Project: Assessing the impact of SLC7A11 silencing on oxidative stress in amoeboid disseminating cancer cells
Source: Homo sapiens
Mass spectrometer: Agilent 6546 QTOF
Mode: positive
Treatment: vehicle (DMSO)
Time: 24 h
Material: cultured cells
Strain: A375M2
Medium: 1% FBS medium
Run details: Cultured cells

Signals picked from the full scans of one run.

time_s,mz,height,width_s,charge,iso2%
560,747.979,6.2e3,15,-,-
560,780.883,6.2e3,16,-,-
560,550.999,5.6e3,16,-,-
560,752.886,5.4e3,14,-,-
561,496.111,2.2e4,16,1,-
561,677.127,2.1e4,15,1,-
561,128.001,2.0e4,18,-,-
561,102.090,1.8e4,8,-,-
561,661.150,1.3e4,15,1,30
561,671.111,1.1e4,8,1,-
561,287.083,1.1e4,16,-,-
561,112.977,1.0e4,17,-,-
561,704.010,9.5e3,16,1,-
561,112.006,9.3e3,18,-,-
561,253.539,8.4e3,14,-,-
561,655.133,8.2e3,7,1,-
561,344.041,7.2e3,15,-,-
561,786.899,7.1e3,8,-,-
561,303.060,7.0e3,17,-,-
561,142.014,7.0e3,17,-,-
561,150.074,6.6e3,13,-,-
561,585.369,5.1e3,5,-,-
562,637.184,7.5e3,10,1,-
562,295.093,5.1e3,7,-,-
563,275.144,5.9e3,5,-,-
564,114.090,1.7e4,7,-,-
564,377.142,8.7e3,6,-,-
564,406.168,8.5e3,6,-,-
564,399.124,5.1e3,6,-,-
565,102.925,1.8e4,8,-,-
565,278.183,1.7e4,4,2,-
565,615.203,1.5e4,10,1,-
565,198.939,1.2e4,8,-,-
565,298.868,1.1e4,5,-,-
565,441.329,8.9e3,5,-,-
565,117.930,6.5e3,6,-,-
565,126.935,6.1e3,7,-,-
565,136.930,5.7e3,6,-,-
565,374.214,5.6e3,5,-,-
566,491.792,2.3e4,6,2,-
566,249.155,1.2e4,42,-,-
566,171.124,9.3e3,5,-,-
566,339.200,8.8e3,4,-,-
566,187.095,8.4e3,6,-,-
566,530.339,6.0e3,5,-,-
567,1026.603,2.1e4,6,1,23
567,351.090,1.7e4,7,1,-
567,407.185,1.4e4,5,1,-
567,521.036,1.3e4,7,-,-
567,202.106,1.2e4,9,-,-
567,513.804,1.1e4,5,-,-
567,543.015,6.0e3,6,-,-
567,463.796,5.9e3,7,-,-
567,662.382,5.5e3,4,-,-
567,118.064,5.3e3,6,-,-
567,113.029,5.1e3,26,-,-
568,119.048,2.3e4,7,-,-
568,372.119,2.0e4,6,1,-
568,120.043,1.9e4,6,-,-
568,345.076,1.2e4,6,-,-
568,729.410,1.0e4,8,1,-
568,251.100,9.8e3,6,-,-
568,108.055,9.0e3,5,-,-
568,106.064,8.6e3,7,-,-
568,471.304,7.4e3,4,-,-
568,970.031,6.5e3,21,-,-
568,932.081,6.4e3,19,-,-
568,279.131,6.3e3,7,-,-
568,797.478,5.3e3,17,2,-
569,635.227,1.8e4,5,1,-
569,147.043,1.4e4,7,-,-
569,902.247,1.1e4,6,1,-
569,105.044,9.6e3,7,-,-
569,146.059,9.2e3,6,-,-
569,656.394,7.4e3,13,-,-
569,545.228,7.3e3,5,-,-
569,590.206,6.6e3,14,-,-
569,162.090,6.4e3,5,-,-
569,121.064,6.1e3,5,-,-
569,1310.790,5.0e3,6,1,-
570,696.533,1.6e4,5,1,-
570,756.117,1.6e4,18,1,-
570,531.657,5.7e3,11,3,-
571,392.140,3.0e4,6,1,-
571,155.117,2.1e4,6,-,-
571,143.080,2.1e4,6,-,-
571,169.132,2.0e4,6,-,-
571,287.095,1.3e4,6,-,-
571,500.267,9.9e3,5,-,-
571,215.137,9.0e3,9,-,-
571,457.041,8.3e3,6,-,-
571,141.064,8.0e3,5,-,-
571,796.983,8.0e3,10,2,-
571,432.277,7.1e3,6,-,-
571,838.253,5.2e3,4,-,-
572,1155.325,1.2e4,11,-,-
572,124.075,1.1e4,5,-,-
572,298.137,1.0e4,6,-,-
572,643.411,1.0e4,7,1,-
572,1309.778,7.5e3,14,1,-
